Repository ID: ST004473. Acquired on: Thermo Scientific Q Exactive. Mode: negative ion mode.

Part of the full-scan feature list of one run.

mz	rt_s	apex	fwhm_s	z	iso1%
210.932	151	5.8e4	5	-	-
404.302	152	4.3e5	9	1	29
436.246	152	3.3e5	6	-	-
431.337	152	2.8e5	7	1	41
539.252	152	2.2e5	4	-	-
421.246	152	1.2e5	2	-	-
515.432	152	9.5e4	5	-	-
168.981	152	7.8e4	15	-	-
457.226	152	2.9e5	7	-	-
501.416	152	2.6e5	6	-	-
792.575	152	2.5e5	3	1	58
179.035	152	2.1e5	5	-	-
400.307	152	1.8e5	7	-	-
374.014	152	1.8e5	7	-	-
433.978	152	1.3e5	3	-	-
215.119	152	1.2e5	4	-	-
613.542	152	1.2e5	5	-	-
448.328	152	1.1e5	4	-	-
479.338	152	9.7e4	7	-	-
132.045	152	9.1e4	39	-	-
467.255	152	6.5e4	2	-	-
515.204	152	5.2e4	2	-	-
104.458	152	4.8e4	6	-	-
723.595	153	4.4e5	6	-	-
401.291	153	4.3e5	7	1	24
467.244	153	3.5e5	6	-	-
312.172	153	1.5e5	4	-	-
180.827	153	1.3e5	4	-	-
459.333	153	1.2e5	3	-	-
585.510	153	1.2e5	2	-	-
141.914	153	4.8e4	6	-	-
359.048	153	4.8e4	4	-	-
165.894	153	4.1e5	7	-	-
224.028	153	2.5e5	4	-	-
269.249	153	1.5e5	11	-	-
722.599	153	1.4e5	4	-	-
669.164	153	1.3e5	3	-	-
240.059	154	3.2e5	8	-	-
421.227	154	2.8e5	14	-	-
184.823	154	1.6e5	3	-	-
374.477	154	1.4e5	7	-	-
421.309	154	1.3e5	6	-	-
458.228	154	9.9e4	4	-	-
487.174	154	5.2e4	4	-	-
724.599	155	3.0e5	4	-	-
373.261	155	2.8e5	9	-	-
457.173	155	2.3e5	6	-	-
715.610	155	2.1e5	6	-	-
422.303	155	1.7e5	4	-	-
417.224	155	1.5e5	10	-	-
415.307	155	1.1e5	7	-	-
163.896	155	4.4e5	6	-	-
372.275	155	3.5e5	6	-	-
100.737	155	3.1e5	7	-	-
694.568	155	2.9e5	6	-	-
358.305	155	2.6e5	8	-	-
666.536	155	2.5e5	5	-	-
271.228	155	1.8e5	5	-	-
241.217	155	1.5e5	2	-	-
253.145	155	1.5e5	4	-	-
94.083	155	5.8e4	6	-	-
185.012	155	4.3e4	6	-	-
182.825	156	2.1e5	5	-	-
192.049	156	1.8e5	4	-	-
361.065	156	1.6e5	4	-	-
128.035	156	1.3e5	3	-	-
791.552	156	1.3e5	4	-	-
417.447	156	1.2e5	8	-	-
100.856	156	5.8e4	8	-	-
297.244	156	3.4e5	7	1	29
687.578	156	3.1e5	6	1	47
283.112	156	2.5e5	10	-	-
659.547	156	2.3e5	6	1	53
214.109	156	2.3e5	7	-	-
78.896	156	2.1e5	6	-	-
80.893	156	2.1e5	7	-	-
363.266	156	2.0e5	3	-	-
511.220	156	1.8e5	11	-	-
97.450	156	1.6e5	6	-	-
764.544	156	1.6e5	7	-	-
84.009	156	1.4e5	4	-	-
100.869	156	1.2e5	4	-	-
763.521	156	4.9e4	4	-	-
77.934	156	4.0e4	4	-	-
333.091	157	2.9e5	6	-	-
166.984	157	1.8e5	3	-	-
496.239	157	1.6e5	4	-	-
457.187	157	1.4e5	6	-	-
114.020	157	1.0e5	4	-	-
309.175	157	9.9e4	10	-	-
223.134	157	6.6e4	8	-	-
144.975	157	5.6e4	11	-	-
255.365	157	2.6e5	3	-	-
143.071	157	2.1e5	45	-	-
80.940	157	1.6e5	4	-	-
407.257	157	1.5e5	5	-	-
140.986	157	1.4e5	5	-	-
78.941	157	1.3e5	4	-	-
493.123	157	1.3e5	5	-	-
215.015	157	1.2e5	9	-	-
495.121	157	1.2e5	6	-	-
449.173	158	3.6e5	4	1	22
470.243	158	2.8e5	9	-	-
371.281	158	2.4e5	5	-	-
377.281	158	1.9e5	5	-	-
96.960	158	1.8e5	9	-	-
156.991	158	1.4e5	20	-	-
377.274	158	1.4e5	4	-	-
283.418	158	1.4e5	6	-	-
453.204	158	1.3e5	6	-	-
512.269	158	1.1e5	3	-	-
117.056	158	9.6e4	45	-	-
627.521	158	8.9e4	3	-	-
218.896	158	8.8e4	8	-	-
237.150	158	8.5e4	9	-	-
429.195	159	4.3e5	8	-	-
461.348	159	2.9e5	5	-	-
347.244	159	1.4e5	6	-	-
487.400	159	1.3e5	5	-	-
743.474	159	1.1e5	5	-	-
361.481	159	8.9e4	4	-	-
451.206	159	8.3e4	6	-	-
315.254	159	3.9e4	11	-	-
266.075	159	3.7e4	4	-	-
163.076	159	3.3e5	6	-	-
279.124	159	2.1e5	6	-	-
403.270	159	1.6e5	5	-	-
476.193	159	1.2e5	5	-	-
293.179	159	1.1e5	8	-	-
443.223	159	9.8e4	10	-	-
164.072	159	9.1e4	10	-	-
133.066	159	9.1e4	2	-	-
196.073	159	7.9e4	84	-	-
201.103	159	4.1e4	4	-	-
202.051	160	4.2e5	6	-	-
164.035	160	1.7e5	13	-	-
119.035	160	1.2e5	13	-	-
299.027	160	1.1e5	3	-	-
212.129	160	1.0e5	3	-	-
224.056	160	9.6e4	5	-	-
340.203	160	9.1e4	7	-	-
228.205	160	8.2e4	10	-	-
455.220	160	7.8e4	4	-	-
168.030	160	7.7e4	5	-	-
100.986	160	7.6e4	14	-	-
453.222	160	6.1e4	6	-	-
472.889	160	6.0e4	3	-	-
98.025	160	1.8e5	10	-	-
145.087	160	1.6e5	6	-	-
373.046	160	1.5e5	7	-	-
299.259	160	1.2e5	6	-	-
203.083	160	1.1e5	3	-	-
213.150	160	1.1e5	6	-	-
80.965	160	6.2e4	10	-	-
250.019	160	5.2e4	5	-	-
279.164	160	5.1e4	8	-	-
87.003	160	4.9e4	17	-	-
353.201	160	4.7e4	10	-	-
445.199	161	3.2e5	5	-	-
159.064	161	2.2e5	7	-	-
333.229	161	2.1e5	6	-	-
208.935	161	1.7e5	11	-	-
132.082	161	1.4e5	5	-	-
150.002	161	1.4e5	90	-	-
99.926	161	1.1e5	8	-	-
132.045	161	1.1e5	5	-	-
149.061	161	1.1e5	7	-	-
389.404	161	7.6e4	6	-	-
448.174	161	7.2e4	5	-	-
138.056	161	7.0e4	26	-	-
92.051	161	6.7e4	15	-	-
266.078	161	6.2e4	11	-	-
467.102	161	6.0e4	3	-	-
120.045	161	5.8e4	7	-	-
465.105	161	5.5e4	3	-	-
173.082	161	5.2e4	8	-	-
141.056	161	4.9e4	15	-	-
164.080	161	4.8e4	5	-	-
154.947	161	3.5e5	26	-	-
130.944	161	1.9e5	10	-	-
151.040	161	1.8e5	31	-	-
181.009	161	1.3e5	18	-	-
200.093	161	1.1e5	7	-	-
309.101	161	1.0e5	4	-	-
100.934	161	9.0e4	7	-	-
113.061	161	8.7e4	119	-	-
436.291	161	8.3e4	7	-	-
116.921	161	7.9e4	3	-	-
132.923	161	6.0e4	5	-	-
173.957	161	6.0e4	14	-	-
160.040	161	5.6e4	7	-	-
105.979	161	5.5e4	5	-	-
118.918	161	5.3e4	14	-	-
141.914	161	5.2e4	3	-	-
173.118	161	4.9e4	9	-	-
131.035	161	4.9e4	7	-	-
199.007	161	4.1e4	10	-	-
349.202	161	4.0e4	4	-	-
299.202	161	3.9e4	6	-	-
114.936	162	1.3e5	3	-	-
232.979	162	6.8e4	15	-	-
196.025	162	6.7e4	9	-	-
171.066	162	6.1e4	34	-	-
266.151	162	5.5e4	6	-	-
176.072	162	5.3e4	6	-	-
156.103	162	4.3e4	14	-	-
111.045	162	4.2e4	63	-	-
142.996	162	4.2e4	11	-	-
298.157	162	4.0e4	18	-	-
101.024	162	3.6e5	18	-	-
137.024	162	1.0e5	9	-	-
149.009	162	8.7e4	6	-	-
146.061	162	8.3e4	14	-	-
165.056	162	6.6e4	6	-	-
163.040	162	6.5e4	5	-	-
213.052	162	6.4e4	6	-	-
74.024	162	6.4e4	3	-	-
181.992	162	5.8e4	10	-	-
125.097	162	5.7e4	36	-	-
110.025	162	5.2e4	40	-	-
239.129	162	5.0e4	9	-	-
167.108	162	4.2e4	9	-	-
77.015	162	4.1e4	37	-	-
169.098	163	4.2e5	5	1	11
142.087	163	3.5e5	5	-	-
140.919	163	3.5e5	16	-	-
298.943	163	2.8e5	7	-	-
218.046	163	2.3e5	6	-	-
130.066	163	2.3e5	6	-	-
213.015	163	1.0e5	8	-	-
107.050	163	9.2e4	12	-	-
80.894	163	7.7e4	11	-	-
134.025	163	7.2e4	14	-	-
180.030	163	7.0e4	12	-	-
217.042	163	5.9e4	5	-	-
116.934	163	5.4e4	5	-	-
119.976	163	4.5e4	14	-	-
157.051	163	4.1e4	22	-	-
182.989	163	4.1e4	12	-	-
156.005	163	4.0e4	51	-	-
432.341	163	3.8e4	6	-	-
106.041	164	4.3e5	8	-	-
225.062	164	2.9e5	5	-	-
182.046	164	2.2e5	19	-	-
131.071	164	1.5e5	2	-	-
111.020	164	1.4e5	70	-	-
187.098	164	1.2e5	8	-	-
181.018	164	8.4e4	3	-	-
155.108	164	7.6e4	77	-	-
91.030	164	7.2e4	8	-	-
90.028	164	5.3e4	40	-	-
120.057	164	4.8e4	8	-	-
166.040	164	4.7e4	4	-	-
512.289	164	4.7e4	7	-	-
144.067	164	4.3e4	20	-	-
105.046	164	4.0e4	22	-	-
190.051	164	4.2e5	6	1	12
142.917	164	3.5e5	15	-	-
405.286	164	7.4e4	6	-	-
197.020	164	7.1e4	16	-	-
143.991	164	6.8e4	5	-	-
122.024	164	6.4e4	11	-	-
78.896	164	6.0e4	21	-	-
101.981	164	4.8e4	14	-	-
215.093	164	3.7e4	10	-	-
136.015	164	3.7e4	6	-	-
491.359	165	3.8e5	6	1	29
461.312	165	7.2e4	6	-	-
255.104	165	5.0e4	5	-	-
285.207	165	4.6e4	5	-	-
418.055	165	4.5e4	4	-	-
494.333	165	4.0e4	5	-	-
158.956	165	3.8e4	18	-	-
156.067	165	3.7e4	17	-	-
176.984	165	3.7e4	16	-	-
395.244	165	1.1e5	6	-	-
183.066	165	6.2e4	12	-	-
466.302	165	6.0e4	6	-	-
74.024	165	5.7e4	3	-	-
123.056	165	5.0e4	69	-	-
272.883	165	4.0e4	13	-	-
159.103	165	4.0e4	13	-	-
154.015	166	1.6e5	21	-	-
195.033	166	7.7e4	5	-	-
217.062	167	7.5e4	6	-	-
332.860	167	3.8e4	11	-	-
336.899	168	1.1e5	17	-	-
108.022	168	8.3e4	8	-	-
99.045	168	7.6e4	37	-	-
121.072	168	7.5e4	8	-	-
136.017	168	6.1e4	19	-	-
278.001	168	5.0e4	11	-	-
112.999	168	4.5e4	10	-	-
167.036	168	4.4e4	11	-	-
120.988	168	5.9e4	7	-	-
116.051	168	5.2e4	13	-	-
277.156	168	4.2e4	5	-	-
254.961	168	4.2e4	11	-	-
178.844	169	6.0e4	13	-	-
165.019	169	5.9e4	16	-	-
128.072	170	7.8e4	8	-	-
236.953	170	4.6e4	14	-	-
137.987	170	1.0e5	14	-	-
514.284	170	9.5e4	5	1	28
122.025	170	7.9e4	17	-	-
241.108	170	4.9e4	6	-	-
299.027	170	4.6e4	8	-	-
404.016	170	4.6e4	5	-	-
196.994	171	1.1e5	15	-	-
155.083	171	5.7e4	8	-	-
120.987	171	4.7e4	23	-	-
401.041	171	4.6e4	4	-	-
194.940	171	3.7e4	10	-	-
235.954	172	2.5e5	12	-	-
180.842	172	6.1e4	14	-	-
209.046	173	1.2e5	6	-	-
357.062	173	5.0e4	6	-	-
454.189	173	4.4e4	4	-	-
339.928	173	3.7e4	14	-	-
252.884	173	1.9e5	15	-	-
248.080	174	9.1e4	8	2	32
201.077	174	3.7e4	18	-	-
158.127	174	6.1e4	3	-	-
108.046	174	5.5e4	27	-	-
427.170	174	4.5e4	4	-	-
365.247	175	4.3e5	5	1	18
393.278	175	3.5e5	5	1	19
309.102	175	7.2e4	6	-	-
206.082	175	6.8e4	6	-	-
251.013	175	5.7e4	18	-	-
136.878	176	1.9e5	20	-	-
327.077	176	6.5e4	10	-	-
192.067	176	5.1e4	7	-	-
183.041	176	4.7e4	7	-	-
140.873	176	7.4e4	19	-	-
97.965	176	5.7e4	4	-	-
123.045	176	3.8e4	26	-	-
70.946	177	2.0e5	4	-	-
72.943	177	1.9e5	4	-	-
198.954	177	1.8e5	6	-	-
140.976	177	1.6e5	2	-	-
195.976	177	1.5e5	3	-	-
142.973	177	1.4e5	3	-	-
242.176	177	1.2e5	5	-	-
193.979	177	1.1e5	2	-	-
175.001	177	8.7e4	8	-	-
252.942	177	7.4e4	7	-	-
149.024	177	6.9e4	14	-	-
197.973	177	6.8e4	2	-	-
171.056	177	6.2e4	7	-	-
87.973	177	5.6e4	2	-	-
144.970	177	5.3e4	2	-	-
116.004	177	4.7e4	4	-	-
197.958	177	4.2e4	7	-	-
111.009	177	3.8e4	29	-	-
71.014	178	2.9e5	7	-	-
172.040	178	2.0e5	5	-	-
138.876	178	1.7e5	12	-	-
276.978	178	1.3e5	6	-	-
128.999	178	1.2e5	6	-	-
108.902	178	1.1e5	7	-	-
241.073	178	8.5e4	37	-	-
130.996	178	7.5e4	6	-	-
110.899	178	7.4e4	7	-	-
92.025	178	7.2e4	22	-	-
259.921	178	4.9e4	7	-	-
199.098	178	4.4e4	32	-	-
222.991	178	4.4e4	6	-	-
114.896	178	4.3e4	6	-	-
446.107	178	4.1e4	3	-	-
138.890	178	3.9e4	10	-	-
330.919	178	4.2e5	7	1	20
98.967	178	4.1e5	12	-	-
96.922	178	3.3e5	10	-	-
258.921	178	2.8e5	6	-	-
173.004	178	2.5e5	8	-	-
214.988	178	1.5e5	5	-	-
241.031	178	1.2e5	5	-	-
276.932	178	1.2e5	7	-	-
329.923	178	1.0e5	7	-	-
300.968	178	8.5e4	7	-	-
257.925	178	7.8e4	6	-	-
311.912	178	7.6e4	9	-	-
239.033	178	7.2e4	6	-	-
195.033	178	6.5e4	5	-	-
278.975	178	6.0e4	6	-	-
204.015	178	5.8e4	5	-	-
313.095	178	5.1e4	5	-	-
153.031	178	5.0e4	9	-	-
216.985	178	4.7e4	4	-	-
221.053	178	4.6e4	7	-	-
172.098	178	4.5e4	7	-	-
243.028	178	4.1e4	5	-	-
141.046	178	3.8e4	4	-	-
312.909	179	3.4e5	7	1	22
130.957	179	2.4e5	7	-	-
115.004	179	1.9e5	8	-	-
149.001	179	8.9e4	7	-	-
220.971	179	8.5e4	10	-	-
242.104	179	6.9e4	5	-	-
